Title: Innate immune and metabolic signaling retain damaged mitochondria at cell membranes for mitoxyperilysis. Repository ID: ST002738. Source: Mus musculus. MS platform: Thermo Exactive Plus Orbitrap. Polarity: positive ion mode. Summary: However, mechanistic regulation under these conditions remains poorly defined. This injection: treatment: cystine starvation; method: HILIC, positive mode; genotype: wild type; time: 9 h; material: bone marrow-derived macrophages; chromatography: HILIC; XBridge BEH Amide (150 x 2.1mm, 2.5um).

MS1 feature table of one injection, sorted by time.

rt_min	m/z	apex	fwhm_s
14.29	159.1126	2.2e5	30
14.29	238.0609	2.2e5	9
14.32	134.1173	2.9e6	11
14.32	814.9812	8.8e5	20
14.32	166.0640	3.5e5	14
14.32	176.0374	3.1e5	23
14.32	787.9568	2.9e5	9
14.32	120.0939	2.8e5	14
14.32	397.0433	2.7e5	84
14.36	269.0946	7.5e5	13
14.36	158.1649	5.9e5	25
14.36	166.1418	5.5e5	21
14.36	773.9421	3.8e5	7
14.36	100.0755	2.9e5	23
14.36	841.9388	2.8e5	13
14.36	761.9105	2.8e5	9
14.36	256.0808	2.4e5	14
14.36	828.9323	2.3e5	13
14.40	209.0917	2.5e6	14
14.40	292.1017	2.0e6	16
14.40	433.2467	1.6e6	9
14.40	302.2063	1.3e6	14
14.40	786.8861	1.3e6	9
14.40	144.0653	1.2e6	16
14.40	192.0653	1.2e6	14
14.40	801.9732	1.0e6	14
14.40	172.9562	1.0e6	46
14.40	239.1054	9.9e5	11
14.40	678.9003	9.0e5	9
14.40	118.0862	7.6e5	41
14.40	132.0614	7.4e5	14
14.40	264.1415	7.1e5	14
14.40	750.9205	6.6e5	9
14.40	168.0653	6.0e5	16
14.40	770.9165	5.7e5	9
14.40	373.2432	5.0e5	11
14.40	700.5689	4.9e5	9
14.40	115.9574	4.7e5	44
14.40	86.0750	4.4e5	14
14.40	147.0106	4.4e5	25
14.40	778.8997	3.6e5	11
14.40	520.5080	3.4e5	9
14.40	94.0650	3.3e5	14
14.40	538.5185	3.2e5	9
14.40	182.0810	3.1e5	14
14.40	75.0313	3.0e5	11
14.40	115.0753	2.6e5	14
14.40	73.0647	2.5e5	16
14.40	391.0719	2.2e5	11
14.44	138.0548	3.2e6	14
14.44	186.0758	2.7e6	14
14.44	221.9973	2.5e6	14
14.44	248.0420	1.9e6	14
14.44	263.0236	1.8e6	11
14.44	133.0988	1.7e6	14
14.44	355.0918	1.4e6	9
14.44	111.0916	1.1e6	60
14.44	222.0967	1.0e6	9
14.44	144.9820	9.2e5	30
14.44	250.0374	8.5e5	11
14.44	223.9945	6.9e5	14
14.44	126.0548	6.6e5	16
14.44	294.2264	6.2e5	9
14.44	319.1151	4.9e5	9
14.44	154.0836	4.7e5	9
14.44	146.9801	4.6e5	30
14.44	222.0298	4.0e5	16
14.44	176.0540	3.9e5	27
14.44	110.0199	3.7e5	44
14.44	221.0004	3.5e5	9
14.44	269.0166	3.4e5	14
14.44	69.0699	3.3e5	11
14.44	262.0266	3.3e5	11
14.44	90.0548	3.0e5	11
14.44	104.0705	2.9e5	27
14.44	223.0138	2.7e5	23
14.44	113.9636	2.5e5	46
14.44	316.2219	2.5e5	9
14.44	80.0494	2.5e5	11
14.44	853.4341	2.4e5	14
14.44	73.0282	2.4e5	14
14.44	231.0793	2.3e5	23
14.44	289.0683	2.3e5	9
14.47	301.1434	2.7e6	7
14.47	281.0979	2.0e6	9
14.47	129.1385	1.6e6	25
14.47	235.0741	1.0e6	11
14.47	85.0283	5.7e5	9
14.47	227.9904	5.6e5	14
14.47	86.1172	4.8e5	14
14.47	369.1505	4.3e5	9
14.47	133.9266	4.0e5	46
14.47	366.2011	3.9e5	14
14.47	334.1747	3.8e5	14
14.47	109.1011	2.5e5	25
14.51	259.1467	2.6e6	9
14.51	84.9112	1.8e6	9
14.51	334.1122	1.8e6	9
14.51	131.9297	1.0e6	48
14.51	487.1774	9.2e5	7
